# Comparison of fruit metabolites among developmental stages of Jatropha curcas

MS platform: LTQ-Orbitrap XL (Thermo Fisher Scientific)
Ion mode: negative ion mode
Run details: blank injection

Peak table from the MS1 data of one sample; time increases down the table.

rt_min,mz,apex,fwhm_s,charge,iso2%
16.51,1451.795,5.4e4,101,-,-
16.51,927.297,3.5e4,12,-,-
16.51,256.935,3.5e4,36,-,-
16.54,348.093,5.9e4,14,-,-
16.54,577.619,3.6e4,16,-,-
16.54,1324.647,3.1e4,11,-,-
16.57,577.589,3.8e4,18,-,-
16.57,577.487,3.6e4,20,-,-
16.60,194.988,5.7e4,76,-,-
16.60,577.463,5.3e4,14,-,-
16.60,348.109,4.2e4,16,-,-
16.60,198.995,3.3e4,37,-,-
16.60,577.563,3.2e4,12,-,-
16.63,1323.648,6.4e4,92,-,-
16.63,577.448,4.4e4,9,-,-
16.63,878.332,3.8e4,20,-,-
16.66,577.424,4.6e4,18,-,-
16.66,577.336,4.0e4,18,-,-
16.69,1162.673,4.4e4,27,-,-
16.75,661.398,7.1e4,20,-,-
16.81,573.067,5.0e4,51,-,-
16.84,576.990,3.0e4,18,-,-
16.87,592.049,3.9e4,25,-,-
16.87,412.100,3.0e4,43,-,-
16.93,577.219,5.9e4,18,-,-
16.96,219.845,4.1e4,32,-,-
16.99,577.191,3.5e4,9,-,-
16.99,191.074,3.1e4,18,-,-
17.01,254.938,4.0e4,7,-,-
17.04,206.972,6.3e4,64,-,-
17.04,836.356,4.5e4,44,-,-
17.04,577.124,4.4e4,16,-,-
17.07,225.061,3.1e4,16,-,-
17.07,417.092,2.9e4,19,-,-
17.10,1041.605,4.6e4,16,-,-
17.10,791.749,3.3e4,21,-,-
17.13,348.109,4.7e4,16,-,-
17.13,364.891,4.5e4,11,-,-
17.13,220.966,3.1e4,28,-,-
17.19,348.091,4.0e4,23,-,-
